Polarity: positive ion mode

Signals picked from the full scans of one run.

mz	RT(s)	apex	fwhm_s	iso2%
241.894	251	5.1e0	4	-
181.060	252	3.0e1	3	-
112.019	252	1.2e1	3	-
453.131	252	5.1e0	5	-
201.015	253	1.7e1	4	-
757.191	253	6.1e0	3	-
155.010	254	3.1e1	11	-
186.968	254	2.2e1	7	-
153.015	254	7.1e0	5	-
114.978	254	7.1e0	3	-
158.011	255	1.3e1	7	-
112.965	256	1.0e1	3	-
117.936	257	5.1e0	3	-
597.607	257	2.1e1	3	-
651.080	257	1.9e1	3	-
100.514	257	1.1e1	12	-
338.082	259	9.1e0	4	-
112.020	260	1.3e1	5	-
155.005	261	2.9e1	7	-
128.959	261	3.3e1	13	-
741.218	262	1.8e1	3	-
111.024	262	3.3e1	31	-
110.026	262	1.1e1	3	-
539.239	263	4.1e0	5	-
142.968	263	1.0e1	5	-
112.972	263	7.1e0	4	-
771.218	264	3.8e1	3	-
755.193	264	1.7e1	3	-
114.974	264	8.1e0	8	-
1465.331	265	1.9e1	3	-
421.068	265	1.5e1	3	-
463.138	265	3.9e1	4	-
577.164	265	1.5e1	5	-
789.769	265	8.1e0	4	-
219.108	266	2.9e1	3	-
789.894	266	1.5e1	4	-
611.178	266	1.9e1	4	-
182.992	268	1.1e1	4	-
107.073	268	8.1e0	6	-
186.961	269	2.5e1	5	-
249.126	269	9.1e0	4	-
100.510	269	9.1e0	6	-
801.220	270	2.9e1	6	-
155.004	270	2.6e1	5	-
143.966	270	8.1e0	9	-
169.986	271	9.1e0	5	-
110.026	271	8.1e0	6	-
497.226	271	6.8e0	4	-
112.959	271	5.1e0	3	-
111.517	272	7.1e0	3	-
594.171	272	7.3e0	4	-
130.973	273	3.3e1	32	-
159.966	274	5.1e0	5	-
128.957	274	3.7e1	7	-
110.022	274	1.5e1	12	-
158.015	274	1.3e1	5	-
155.009	275	2.5e1	4	-
759.231	275	8.1e0	5	-
565.181	277	1.4e1	4	-
581.153	277	1.7e1	4	-
611.186	277	1.0e1	4	-
201.012	278	1.6e1	6	-
356.240	278	2.2e1	4	-
312.124	279	2.5e1	4	-
559.174	279	2.4e1	3	-
251.099	279	6.1e0	4	-
359.162	279	3.0e1	3	-
115.971	279	1.4e1	5	-
113.026	279	5.1e0	4	-
595.180	281	3.9e1	17	-
332.162	281	2.6e1	3	-
112.019	283	1.7e1	3	-
102.514	283	4.1e0	3	-
186.963	283	3.0e1	3	-
142.970	284	1.0e1	7	-
185.994	284	1.4e1	5	-
340.084	284	1.1e1	4	-
128.957	285	3.7e1	11	-
112.520	285	5.1e0	5	-
115.969	285	1.3e1	4	-
479.134	286	4.4e1	3	-
112.969	286	1.0e1	7	-
625.173	286	5.1e0	4	-
577.164	287	3.3e1	6	-
111.989	288	1.8e1	10	-
577.171	289	3.1e1	9	-
110.022	289	1.7e1	10	-
100.512	289	1.1e1	6	-
207.076	289	1.8e1	4	-
147.051	290	3.6e1	4	-
855.169	290	3.0e1	4	-
102.095	290	2.9e1	29	-
130.976	290	2.4e1	4	-
177.057	291	4.2e1	7	-
398.065	291	1.4e1	2	-
758.039	291	1.1e1	5	-
770.223	292	2.1e1	4	-
812.685	292	2.0e1	4	-
1595.344	292	2.3e1	3	-
495.147	292	2.2e1	3	-
